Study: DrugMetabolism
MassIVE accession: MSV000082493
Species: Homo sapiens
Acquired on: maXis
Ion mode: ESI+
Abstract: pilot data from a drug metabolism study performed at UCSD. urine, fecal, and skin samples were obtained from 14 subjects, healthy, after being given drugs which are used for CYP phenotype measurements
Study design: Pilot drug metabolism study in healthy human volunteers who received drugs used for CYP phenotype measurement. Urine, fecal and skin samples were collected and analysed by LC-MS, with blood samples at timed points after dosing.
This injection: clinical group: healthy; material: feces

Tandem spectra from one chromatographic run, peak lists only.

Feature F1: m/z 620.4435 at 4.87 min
m/z 475.9928:28, 477.9874:28, 540.0078:107, 558.0153:22, 620.4433:1000.

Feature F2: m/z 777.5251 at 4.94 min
m/z 179.0668:17, 259.0334:12, 315.0984:18, 352.0854:10, 355.2833:765, 356.2864:133, 358.2878:13, 389.1696:29, 445.2334:1000, 446.2367:242, 446.3981:12, 447.2353:25, 773.2845:12.

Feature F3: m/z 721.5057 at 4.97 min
m/z 158.0926:11, 177.0482:10, 191.1817:9, 232.1278:12, 250.0868:12, 279.1158:9, 335.3139:10, 349.2312:12, 365.1310:9, 369.2038:12, 369.3032:10, 401.0768:9, 407.0181:9, 409.3143:11, 421.2411:9, 465.2132:10, 506.4026:12, 508.8618:13, 528.1027:17, 596.2810:12, 626.8542:10, 675.8555:12, 682.5340:14, 707.4810:18, 712.3452:10, 718.4496:18, 719.4123:18, 721.5066:1000.

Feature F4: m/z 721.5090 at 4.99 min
m/z 103.0722:12, 160.0504:12, 227.1080:9, 287.0942:9, 309.1257:8, 324.1449:12, 337.1071:20, 337.2069:8, 347.1579:9, 355.2955:11, 359.2204:12, 379.2851:8, 385.1933:12, 409.2099:10, 411.2286:8, 413.3239:11, 547.3557:9, 601.4135:22, 660.3441:11, 666.3534:11, 677.4238:9, 693.8140:9, 700.2546:13, 713.5671:10, 717.5399:10, 719.4705:29, 719.5223:15, 721.5074:1000.

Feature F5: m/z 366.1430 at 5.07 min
m/z 109.0607:100, 151.0913:120, 171.1233:103, 182.0520:80, 182.0817:63, 209.2059:53, 243.1020:220, 245.0658:70, 261.0915:100, 270.1635:83, 297.0485:67, 319.1502:63, 321.1690:87, 339.1685:120, 361.1973:70, 364.2530:133, 366.1425:1000.

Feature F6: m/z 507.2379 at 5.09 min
m/z 83.0801:43, 99.1077:39, 133.0840:48, 184.0716:29, 233.0710:33, 268.2499:38, 327.2054:51, 332.0290:41, 342.1285:45, 342.1828:39, 353.1549:33, 359.0277:38, 361.0233:45, 399.3203:51, 432.3825:36, 465.2974:60, 466.3062:34, 468.1714:31, 489.3430:51, 491.3315:51, 493.3013:46, 500.8232:38, 504.3227:39, 504.3950:60, 505.3024:160, 505.3519:48, 505.4174:33, 507.2342:1000.

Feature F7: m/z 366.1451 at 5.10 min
m/z 80.9443:92, 123.0319:83, 145.0244:77, 191.0683:65, 217.0703:57, 243.1018:122, 244.1031:51, 318.1721:54, 326.8470:57, 347.3167:54, 360.8344:57, 362.3768:60, 364.3297:122, 366.1426:1000.

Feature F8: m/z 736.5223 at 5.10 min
m/z 99.1141:84, 163.0695:87, 279.1467:63, 291.2248:75, 292.2310:54, 311.2324:57, 376.2096:54, 379.7927:84, 395.1646:72, 402.6984:63, 407.4263:69, 421.2303:72, 421.2810:72, 444.2291:63, 451.2617:126, 477.2541:63, 521.3558:57, 544.8203:102, 572.9528:75, 585.3512:60, 661.1033:63, 687.1477:78, 733.4318:66, 733.5034:81, 734.3539:72, 734.4617:96, 734.8438:72, 736.5259:1000.

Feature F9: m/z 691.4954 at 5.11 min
m/z 135.1226:89, 192.1395:47, 234.9895:47, 250.1827:53, 252.0834:47, 293.1059:51, 309.0378:51, 337.1069:89, 365.0894:49, 422.7174:73, 466.2241:80, 469.3413:69, 477.3265:49, 478.6990:58, 513.3304:51, 525.2738:53, 574.3245:78, 627.4924:55, 631.4099:53, 632.4356:53, 644.3886:49, 647.3481:51, 678.0195:53, 688.4498:120, 689.0490:64, 689.4021:58, 689.4636:58, 691.4980:1000.

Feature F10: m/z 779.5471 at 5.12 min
m/z 172.0983:41, 221.1402:41, 251.1997:52, 269.2880:39, 295.6967:47, 337.1086:134, 353.1246:54, 365.1897:52, 390.2272:64, 403.2638:41, 442.2292:47, 451.2703:49, 452.2707:43, 457.3240:39, 463.2830:52, 493.2711:43, 510.2256:45, 539.1928:41, 604.3718:39, 613.9837:41, 668.2083:39, 693.8656:56, 715.5529:43, 752.8479:76, 764.1382:62, 775.5877:39, 777.5676:47, 779.5460:1000.

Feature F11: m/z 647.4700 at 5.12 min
m/z 152.1061:46, 153.1227:27, 163.1022:35, 181.0691:42, 271.1873:22, 303.1544:40, 337.1043:1000, 338.1092:90, 379.2869:46, 392.3647:37, 401.9162:27, 435.2569:22, 448.3853:30, 469.7417:37, 478.7965:35, 526.3880:28, 527.2878:33, 539.3681:22, 543.4320:22, 573.8922:25, 609.3280:23, 628.2943:31, 635.8784:31, 644.0034:22, 644.3858:27, 644.4405:33, 645.4572:58, 647.4651:465.

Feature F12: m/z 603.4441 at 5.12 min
m/z 117.0839:86, 121.0557:79, 134.0849:99, 155.0729:79, 155.0971:106, 173.0774:205, 214.8378:86, 267.1764:69, 285.2095:79, 291.7681:96, 337.1003:69, 341.3099:89, 346.1696:69, 349.1090:76, 367.2676:92, 372.2330:122, 380.3180:76, 386.2637:79, 395.3688:73, 427.3488:119, 539.9966:76, 596.3112:79, 598.8834:76, 600.9225:76, 601.3989:102, 601.4261:119, 601.8237:79, 603.4460:1000.

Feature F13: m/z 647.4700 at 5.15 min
m/z 175.1290:26, 179.1033:20, 213.7783:37, 331.1850:22, 331.2220:54, 334.8606:30, 336.8355:31, 337.1055:1000, 338.1044:54, 345.2427:27, 387.2280:22, 399.2100:20, 417.1726:26, 430.2667:21, 440.3385:22, 444.1318:23, 463.1123:19, 481.3393:23, 524.4293:19, 565.2884:24, 567.5331:19, 611.4429:20, 629.3817:21, 643.9904:29, 644.3184:20, 644.4016:24, 645.4219:25, 647.4702:858.

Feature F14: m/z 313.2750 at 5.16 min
m/z 85.0981:111, 86.1046:75, 110.1005:81, 123.1100:58, 137.0983:53, 137.1327:69, 149.0585:1000, 150.0668:61, 209.2206:61, 221.2253:78, 228.1015:64, 235.1731:75, 257.2642:58, 270.2806:44, 289.1712:78, 295.2831:61, 311.1787:97, 311.2505:78, 313.2761:608.

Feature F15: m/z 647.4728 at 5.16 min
m/z 117.0346:23, 149.0592:24, 204.0848:27, 239.0393:31, 249.1920:28, 301.0580:22, 321.2392:29, 329.1822:22, 335.1820:25, 337.0575:29, 337.1084:1000, 338.1083:177, 341.2499:22, 435.2914:28, 444.2653:23, 477.3762:29, 529.3796:28, 537.3354:29, 592.3633:22, 598.8556:28, 600.6152:25, 608.0204:33, 644.4466:51, 645.2216:22, 645.3384:23, 645.3837:32, 645.4705:37, 647.4720:852.

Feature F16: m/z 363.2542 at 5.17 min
m/z 95.0846:58, 152.1137:56, 231.1182:47, 240.0720:52, 243.1060:52, 250.0883:54, 272.0715:45, 327.1674:58, 359.9568:36, 363.2514:1000.

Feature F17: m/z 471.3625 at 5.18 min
m/z 123.0402:27, 143.0738:51, 147.0591:29, 153.0932:37, 171.1021:25, 176.1609:46, 190.1685:28, 232.9832:32, 248.1934:37, 263.1996:29, 269.0636:27, 275.2800:39, 312.0026:29, 329.9985:38, 362.3492:38, 371.1865:53, 405.2965:42, 409.0221:35, 425.3631:27, 433.3721:29, 435.3409:28, 451.3711:32, 452.3322:27, 453.3371:87, 468.3232:32, 468.8013:42, 469.3236:37, 471.3675:1000.

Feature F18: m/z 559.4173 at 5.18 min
m/z 133.0230:18, 149.0580:18, 163.1537:31, 176.9716:16, 209.1093:34, 237.1111:25, 286.1447:29, 317.1727:16, 327.2660:19, 333.2057:23, 335.2357:18, 337.1075:46, 344.9056:17, 353.2705:25, 364.1938:21, 464.3231:17, 495.2425:21, 515.3121:25, 542.2590:25, 554.4092:16, 556.2516:25, 556.3820:19, 556.4534:18, 556.8975:31, 557.0429:20, 557.2976:17, 557.3745:16, 559.4181:1000.

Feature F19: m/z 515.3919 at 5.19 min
m/z 121.1003:24, 135.0020:23, 183.1304:26, 246.9808:21, 260.0744:26, 261.1120:23, 265.1087:26, 283.0881:23, 289.2645:19, 311.2415:18, 325.2743:20, 331.1430:21, 337.2407:20, 341.2933:18, 387.2825:24, 469.2981:17, 481.2719:21, 508.0055:24, 513.0992:32, 513.3169:39, 513.3608:21, 513.6145:17, 515.3960:1000.

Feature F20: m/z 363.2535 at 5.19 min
m/z 119.0801:122, 151.0984:66, 219.1767:101, 243.1025:261, 244.1169:70, 274.1172:56, 311.1797:115, 314.0521:63, 317.1965:80, 334.2387:77, 359.2308:84, 361.2217:70, 363.2527:1000.

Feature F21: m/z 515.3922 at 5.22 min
m/z 143.1046:47, 161.1153:34, 232.1400:34, 235.1316:26, 245.1013:48, 263.2284:28, 278.2823:29, 283.1758:28, 300.2841:65, 309.2826:26, 319.0517:48, 319.1585:37, 365.2750:37, 464.8760:41, 466.0847:23, 487.1620:26, 495.4154:38, 495.4546:28, 496.4807:23, 497.3692:44, 512.3738:53, 513.3540:100, 515.3954:1000.

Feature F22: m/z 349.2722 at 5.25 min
m/z 194.1187:84, 244.8407:67, 347.2172:67, 347.2589:67, 349.2689:1000.

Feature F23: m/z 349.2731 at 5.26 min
m/z 89.0574:66, 178.9732:46, 184.8886:64, 225.1808:43, 329.1552:59, 346.7993:37, 347.2593:46, 349.2697:1000.

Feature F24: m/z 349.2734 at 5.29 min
m/z 100.0743:46, 138.9752:42, 148.9504:44, 179.1407:31, 193.1605:42, 201.0937:37, 211.0968:33, 241.1986:39, 287.9080:33, 299.1213:57, 329.1803:33, 347.1896:31, 347.2662:77, 349.2701:1000.

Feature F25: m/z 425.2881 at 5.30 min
m/z 93.0675:24, 134.9826:20, 163.0670:21, 180.9865:29, 186.9523:20, 205.1923:18, 211.1330:16, 276.1197:15, 305.1879:31, 307.0850:23, 324.1971:20, 325.2874:18, 333.2939:16, 339.2632:15, 339.3015:21, 341.2401:22, 344.7998:22, 365.1400:21, 379.2711:36, 381.3124:21, 407.3294:24, 408.2920:20, 411.3799:24, 423.2081:19, 423.2792:15, 425.2869:1000.

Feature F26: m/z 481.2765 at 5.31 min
m/z 104.1136:49, 111.0854:56, 133.0838:53, 163.0758:64, 167.0627:47, 189.0991:56, 221.1131:113, 261.1818:53, 275.2724:66, 285.1871:45, 293.2057:51, 337.2377:58, 377.2964:41, 385.6682:58, 401.1780:58, 401.3368:60, 407.3233:51, 415.3582:54, 425.3443:70, 443.3570:161, 444.3503:62, 461.3553:126, 462.3794:56, 474.3201:56, 478.3467:62, 479.1864:78, 479.3497:160, 481.2800:1000.

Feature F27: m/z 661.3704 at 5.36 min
m/z 133.0806:16, 146.0957:20, 173.1295:23, 241.1409:25, 279.2333:27, 283.1931:21, 296.1476:22, 335.2432:16, 337.1056:1000, 338.1088:227, 338.1514:27, 339.1111:45, 345.2402:16, 347.2563:253, 348.2683:67, 353.1216:26, 359.1765:18, 365.1361:37, 365.8914:18, 396.1729:28, 398.9001:17, 511.4057:27, 583.0610:26, 598.4103:18, 599.2167:17, 658.4297:21, 659.3649:37, 659.4723:45.

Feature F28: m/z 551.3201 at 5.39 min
m/z 149.1269:51, 171.0018:62, 191.0665:41, 198.1846:53, 203.1252:45, 223.0976:53, 247.1710:62, 251.0058:37, 284.2300:45, 299.1491:45, 311.1685:39, 319.2292:37, 337.1083:98, 347.2634:64, 368.2015:49, 383.2736:59, 393.3438:41, 412.3084:47, 426.3799:84, 451.2596:41, 457.7189:64, 477.2539:39, 510.3446:39, 548.0494:68, 549.2411:45, 549.3074:125, 549.3564:117, 551.3196:1000.

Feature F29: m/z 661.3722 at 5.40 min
m/z 101.0589:24, 189.1692:31, 258.1770:21, 299.1878:29, 309.2858:23, 335.2177:45, 336.1112:30, 337.1054:1000, 338.1102:259, 339.1105:55, 347.2594:238, 348.2593:35, 353.2584:26, 383.0303:27, 413.3450:23, 419.0862:34, 421.3590:22, 435.3301:32, 483.0741:26, 560.8763:30, 572.1873:25, 573.4303:25, 581.3796:25, 588.0894:23, 617.4697:34, 642.5957:26, 658.4709:25, 659.8604:32.

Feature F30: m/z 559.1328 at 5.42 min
m/z 87.0413:22, 177.1075:25, 209.0278:22, 223.0622:22, 228.0271:26, 229.0313:21, 291.2278:28, 301.0638:32, 301.2418:29, 305.2589:22, 341.1914:20, 344.2889:25, 355.0758:24, 357.0738:64, 361.0212:25, 372.0997:54, 373.1050:95, 380.0811:29, 381.9565:20, 382.1399:20, 388.3503:24, 393.2040:20, 431.0819:26, 489.2794:22, 525.4025:21, 544.2430:38, 557.3690:47, 559.1321:1000.

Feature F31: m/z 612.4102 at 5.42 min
m/z 133.0834:48, 163.1538:40, 183.1065:34, 222.1842:45, 223.0595:40, 263.2369:65, 277.2129:43, 281.2406:40, 283.2682:138, 331.2193:50, 337.0946:43, 343.2405:50, 389.7809:74, 396.1705:38, 408.3326:45, 441.2366:34, 458.4822:34, 483.3859:50, 521.3878:38, 537.3034:102, 538.3008:36, 550.8465:38, 601.4183:41, 609.4100:88, 609.4683:55, 610.3666:62, 610.4623:64, 612.4128:1000.

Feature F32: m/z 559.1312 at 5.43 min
m/z 87.0304:16, 150.1237:19, 165.0886:20, 207.1174:16, 215.1376:16, 223.0669:44, 226.0596:16, 233.0710:16, 267.9573:28, 273.2271:18, 276.1682:23, 278.9188:24, 288.8849:16, 300.0490:24, 324.1608:24, 337.1040:21, 343.2086:16, 355.0742:21, 357.0694:76, 360.1923:22, 372.1039:25, 373.1080:23, 374.1041:29, 429.2724:19, 434.1348:19, 439.1841:19, 461.3441:19, 559.1328:1000.

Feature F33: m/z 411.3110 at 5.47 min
m/z 82.0219:41, 110.1009:46, 119.0849:157, 133.0990:51, 135.1205:73, 174.1427:56, 197.0671:41, 209.1479:48, 253.2728:48, 324.2777:167, 335.1554:51, 351.3352:58, 375.1472:68, 375.3314:44, 393.3365:41, 409.2563:51, 409.2831:39, 409.3475:77, 411.3096:1000.

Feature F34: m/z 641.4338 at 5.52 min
m/z 87.0422:96, 137.0103:67, 197.0751:58, 223.9994:61, 281.2518:87, 283.2284:108, 315.1396:87, 337.0871:134, 347.2247:90, 351.1337:131, 351.3176:61, 383.3083:67, 390.9794:55, 391.3027:108, 409.2297:70, 436.2015:99, 459.2752:70, 471.3559:61, 491.3880:67, 495.4082:73, 521.9513:61, 534.7383:85, 627.4578:67, 630.4427:73, 638.4886:108, 639.4378:108, 639.6075:73, 641.4377:1000.

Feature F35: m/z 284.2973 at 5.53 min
m/z 82.0651:40, 85.0961:38, 89.0557:63, 125.1287:35, 173.0254:31, 181.1568:28, 185.1469:41, 210.8912:26, 222.0962:34, 231.9048:37, 233.8994:100, 234.0905:46, 236.8813:29, 241.8861:55, 243.2416:63, 243.8875:120, 244.1516:25, 249.1819:25, 251.9099:35, 256.8840:41, 259.8951:28, 261.8958:184, 263.8934:80, 265.1531:68, 284.2978:1000.

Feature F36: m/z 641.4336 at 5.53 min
m/z 87.0422:62, 113.0926:85, 115.9650:57, 147.1010:55, 152.9447:62, 179.1501:59, 244.1615:50, 247.2128:57, 261.1070:45, 283.2722:69, 306.2552:40, 315.2957:71, 324.9014:66, 337.1205:40, 339.1141:71, 351.2719:50, 357.1422:52, 365.1405:111, 385.2143:50, 417.8770:47, 459.8848:43, 526.0842:50, 566.1510:81, 603.3745:47, 638.1287:50, 639.3738:43, 639.5103:43, 641.4349:1000.

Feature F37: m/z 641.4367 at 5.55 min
m/z 101.0922:54, 108.0871:45, 157.1061:68, 159.1005:47, 171.0113:58, 172.0001:43, 186.1232:58, 203.1881:52, 215.0731:45, 244.1657:47, 261.2263:62, 307.2729:45, 311.2140:58, 317.2087:54, 391.3072:260, 438.2893:47, 473.3006:52, 526.4410:49, 580.2082:47, 586.8397:72, 591.6201:47, 597.2906:45, 637.5912:54, 638.5953:49, 638.9478:66, 639.3140:93, 639.8815:47, 641.4359:1000.

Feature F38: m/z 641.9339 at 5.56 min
m/z 87.0395:103, 137.0111:146, 182.0810:136, 191.0241:136, 215.1441:146, 217.1037:169, 272.2613:103, 277.0916:94, 315.1148:160, 323.1803:99, 336.1826:136, 337.1093:103, 338.1024:99, 349.2722:99, 373.3007:136, 391.3162:220, 404.2381:122, 411.0743:136, 440.2490:131, 543.8167:99, 560.3034:113, 565.3813:103, 638.6263:127, 639.3719:239, 639.5211:183, 640.0653:99, 640.4230:737, 641.9373:1000.

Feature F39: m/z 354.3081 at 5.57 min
m/z 76.9995:98, 79.0029:75, 95.0132:269, 103.0722:72, 111.0595:79, 115.9610:79, 117.0736:95, 131.0892:174, 133.0920:79, 141.1621:85, 145.0866:92, 167.1194:79, 193.0867:82, 233.9033:69, 260.0264:98, 266.9008:89, 285.2775:72, 295.2822:82, 309.2455:79, 311.3146:79, 313.2964:371, 314.2992:305, 331.3034:1000, 332.3083:246, 333.3010:85, 335.2599:98, 336.1208:69, 350.3111:82.

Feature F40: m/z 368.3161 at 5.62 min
m/z 142.1609:31, 170.1238:48, 179.1406:39, 183.0711:31, 184.1691:55, 199.1506:27, 221.2287:60, 229.9115:32, 237.1095:32, 245.2251:29, 251.1895:39, 251.2368:46, 263.2417:85, 280.2579:55, 326.3066:253, 327.3159:41, 333.3159:65, 343.2682:41, 348.9194:34, 365.1387:51, 366.1407:1000, 368.3189:513.

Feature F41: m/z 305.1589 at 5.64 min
m/z 124.0780:109, 214.9827:54, 280.9048:82, 303.0947:54, 303.1417:62, 305.1577:1000.

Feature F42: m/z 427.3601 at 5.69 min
m/z 137.0980:71, 151.0936:74, 159.1228:67, 167.1031:60, 191.1046:60, 205.1965:594, 217.1966:107, 218.1376:89, 223.1693:58, 235.1664:62, 245.1456:74, 263.8874:91, 265.2562:85, 271.2180:76, 283.2449:62, 299.2433:58, 313.2531:60, 331.2741:114, 347.2818:67, 369.3165:74, 380.3099:71, 384.1997:87, 394.1545:71, 411.3626:100, 413.3788:143, 425.2067:98, 425.3483:230, 427.3625:1000.

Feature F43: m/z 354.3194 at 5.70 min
m/z 74.9412:106, 77.0003:78, 87.0241:115, 95.0137:103, 97.0088:81, 101.0396:109, 113.0744:268, 129.0741:72, 131.0859:100, 140.0769:103, 141.1066:87, 143.0886:97, 147.0844:209, 167.1765:72, 173.0113:81, 195.1583:106, 229.0431:87, 241.2068:72, 295.2809:181, 296.2891:81, 304.2799:90, 313.3072:206, 314.3021:224, 320.7707:78, 331.3044:1000, 332.3145:243, 349.3116:75, 354.3163:203.

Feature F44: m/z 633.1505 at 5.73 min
m/z 87.0400:19, 108.0880:24, 113.0936:21, 204.1519:19, 207.0535:20, 223.0665:62, 224.0637:22, 225.0611:35, 270.9750:21, 283.2663:28, 286.0141:19, 300.0510:21, 301.0479:32, 325.1671:21, 337.1065:27, 355.0720:35, 356.0725:95, 357.0670:71, 371.0996:36, 372.1005:42, 373.1040:84, 431.0905:34, 448.1207:19, 606.9675:20, 631.3613:21, 631.4116:39, 631.4621:20, 633.1491:1000.

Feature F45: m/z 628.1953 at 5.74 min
m/z 167.0517:87, 207.0310:109, 208.0353:87, 223.0627:475, 225.0430:72, 226.0448:115, 281.0548:169, 285.0071:147, 297.0529:74, 297.0847:115, 299.0220:70, 299.0643:322, 300.0685:103, 337.1049:80, 342.0274:89, 355.0694:759, 356.0730:368, 357.0704:143, 360.0278:135, 371.1032:1000, 372.1020:404, 373.1083:195, 429.0880:245, 431.0834:86, 432.0999:74, 445.1157:326, 447.1146:141, 625.0262:99.

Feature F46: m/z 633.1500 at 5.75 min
m/z 87.0410:28, 133.0830:29, 191.1312:23, 207.0399:26, 225.0426:34, 225.0637:43, 233.1773:36, 281.0453:21, 286.0103:28, 299.0572:33, 300.0617:32, 309.2810:31, 321.1769:23, 355.0827:24, 357.0708:91, 358.0778:29, 371.1088:58, 372.1022:53, 373.1017:154, 374.0990:53, 375.1130:21, 389.2555:21, 399.3931:22, 447.1198:78, 448.1361:33, 467.2973:23, 573.4559:28, 633.1523:1000.

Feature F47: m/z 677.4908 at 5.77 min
m/z 108.0818:69, 117.0892:39, 137.1038:84, 162.9070:30, 175.1304:90, 176.1359:28, 191.1122:25, 195.1405:29, 204.1502:57, 207.0988:29, 209.1192:40, 221.1148:25, 233.1759:55, 257.8512:24, 337.1087:370, 338.1101:112, 347.2520:25, 365.1359:1000, 366.1433:139, 367.1392:72, 406.2550:25, 442.3875:24, 623.7416:33, 627.9440:24, 675.1003:28, 675.4680:25, 675.5173:33, 677.4994:63.

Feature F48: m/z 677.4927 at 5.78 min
m/z 87.0422:43, 108.0835:56, 115.0738:48, 117.0898:159, 118.0953:37, 137.1047:144, 166.1288:64, 167.1278:33, 175.1301:65, 208.0967:33, 224.1733:36, 233.1697:42, 263.1617:47, 291.7228:35, 337.1063:654, 338.1089:81, 349.2587:40, 351.2255:41, 360.2570:31, 364.2374:35, 365.1381:1000, 366.1433:207, 366.2139:34, 379.2367:49, 467.8124:37, 623.3774:33, 669.2045:33, 675.4882:44.

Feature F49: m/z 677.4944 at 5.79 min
m/z 82.0728:47, 87.0430:29, 99.0784:25, 101.0907:32, 108.0838:72, 117.0865:105, 137.1058:122, 155.1090:26, 166.1230:115, 174.0724:36, 175.1321:194, 195.1478:59, 204.1645:53, 233.1772:112, 234.1706:26, 262.1947:38, 291.2203:97, 320.7422:30, 321.2470:26, 334.2440:26, 337.1057:472, 338.1121:64, 365.1368:1000, 366.1462:361, 367.1496:27, 425.3085:44, 445.8112:29, 637.3854:26.

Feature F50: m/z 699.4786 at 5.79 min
m/z 125.9637:46, 133.0871:80, 151.1146:48, 159.1194:80, 174.1161:55, 186.1175:52, 191.1765:61, 233.1711:48, 238.9753:48, 244.1651:55, 301.1110:46, 337.1075:91, 363.8853:55, 402.3900:46, 417.2402:50, 429.9199:59, 441.1779:50, 448.2497:89, 477.1398:59, 495.2810:46, 527.3997:64, 567.9777:61, 655.3131:80, 680.6914:48, 696.4841:82, 696.9977:116, 697.5768:59, 699.4771:1000.

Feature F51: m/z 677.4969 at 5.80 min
m/z 87.0388:35, 99.0768:36, 108.0834:144, 115.0713:35, 117.0897:126, 137.1044:126, 157.1163:35, 166.1321:79, 175.1328:127, 195.1503:49, 204.1496:51, 221.1161:34, 224.1663:31, 231.1607:56, 233.1783:120, 250.1479:33, 262.1964:141, 291.2201:102, 291.7218:38, 309.2288:39, 337.1067:539, 338.1051:123, 349.2633:70, 365.1371:1000, 366.1382:240, 674.4733:42, 675.4431:65, 675.4866:56.
